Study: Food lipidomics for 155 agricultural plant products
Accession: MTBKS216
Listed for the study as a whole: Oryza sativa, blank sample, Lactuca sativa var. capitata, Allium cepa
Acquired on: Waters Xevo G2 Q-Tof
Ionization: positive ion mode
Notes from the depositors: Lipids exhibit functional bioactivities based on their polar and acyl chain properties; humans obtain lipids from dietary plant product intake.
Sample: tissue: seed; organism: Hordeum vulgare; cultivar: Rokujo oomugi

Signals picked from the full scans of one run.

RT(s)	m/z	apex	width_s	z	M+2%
52	271.190	6.1e2	4	-	-
52	182.192	6.0e2	2	-	-
52	190.958	1.2e3	12	-	-
52	197.117	1.1e3	4	-	-
52	253.179	1.1e3	9	-	-
52	271.155	9.1e2	16	-	-
53	228.197	1.9e3	19	-	-
53	255.157	8.4e2	2	-	-
53	311.181	6.2e2	3	-	-
53	226.187	5.9e2	2	-	-
53	241.143	1.0e3	4	-	-
53	293.286	8.1e2	1	-	-
53	280.173	7.5e2	1	-	-
53	141.095	6.1e2	2	-	-
53	221.120	6.0e2	2	-	-
53	151.098	8.0e2	4	-	-
53	281.137	7.1e2	3	-	-
53	237.152	6.9e2	4	-	-
53	119.087	6.8e2	3	-	-
53	213.183	6.5e2	2	-	-
54	225.112	1.3e3	4	-	-
54	195.135	1.2e3	3	-	-
54	111.081	7.8e2	3	-	-
54	267.157	7.8e2	3	-	-
54	272.152	7.0e2	4	-	-
54	253.144	9.6e2	2	-	-
54	182.194	8.7e2	1	-	-
54	262.161	7.6e2	2	-	-
54	137.098	6.4e2	8	-	-
54	187.126	6.0e2	1	-	-
54	199.173	6.0e2	2	-	-
54	273.176	5.8e2	2	-	-
54	260.145	1.3e3	1	-	-
54	393.266	1.0e3	2	1	-
54	227.203	9.7e2	1	-	-
54	223.132	9.5e2	7	-	-
54	262.167	1.1e3	2	-	-
54	251.188	8.9e2	3	-	-
54	179.105	7.1e2	4	-	-
55	293.204	6.5e2	7	-	-
55	123.118	5.8e2	12	-	-
55	209.119	1.2e3	10	-	-
55	213.114	1.1e3	2	-	-
55	269.176	7.2e2	4	-	-
55	111.086	6.8e2	3	-	-
55	193.158	6.6e2	2	-	-
55	267.118	6.0e2	2	-	-
55	185.117	1.0e3	3	-	-
55	243.122	8.6e2	4	-	-
55	274.165	8.0e2	3	-	-
55	245.136	7.1e2	10	-	-
55	139.050	9.0e2	13	-	-
55	183.140	5.9e2	2	-	-
56	201.113	8.1e2	3	-	-
56	255.195	7.3e2	2	-	-
56	253.146	1.3e3	8	-	-
56	215.127	9.8e2	2	-	-
56	272.148	8.2e2	2	-	-
56	255.125	6.1e2	4	-	-
56	199.169	9.2e2	4	-	-
56	391.244	8.7e2	4	-	-
56	277.176	6.5e2	3	-	-
56	229.104	6.5e2	2	-	-
57	171.103	9.9e2	11	-	-
57	267.162	8.5e2	3	-	-
57	257.141	8.1e2	3	-	-
57	280.168	6.7e2	4	-	-
57	129.108	6.4e2	4	-	-
57	179.109	5.9e2	4	-	-
57	321.258	8.8e2	2	-	-
57	271.151	8.2e2	8	-	-
57	258.137	6.9e2	6	-	-
57	130.158	6.7e2	10	-	-
58	393.261	1.2e3	3	-	-
58	241.147	8.8e2	5	-	-
58	197.155	7.9e2	14	-	-
58	213.152	7.7e2	4	-	-
58	193.147	7.2e2	3	-	-
59	125.064	6.0e2	4	-	-
59	244.154	1.1e3	8	-	-
59	262.168	9.9e2	7	-	-
59	193.122	8.8e2	6	-	-
59	391.282	5.8e2	5	-	-
60	241.143	9.4e2	8	-	-
60	215.129	6.3e2	4	-	-
61	353.209	1.8e3	7	1	-
61	141.092	1.2e3	6	-	-
61	255.163	1.0e3	6	-	-
61	346.295	9.7e2	7	-	-
61	187.100	7.8e2	7	-	-
62	139.043	8.9e2	4	-	-
62	228.197	1.6e3	15	-	-
62	332.281	1.5e3	9	-	-
62	167.108	1.3e3	9	-	-
62	213.151	8.1e2	1	-	-
62	304.172	5.9e2	4	-	-
63	197.118	1.0e3	10	-	-
63	201.117	9.0e2	8	-	-
63	129.100	8.5e2	5	-	-
63	223.133	6.5e2	4	-	-
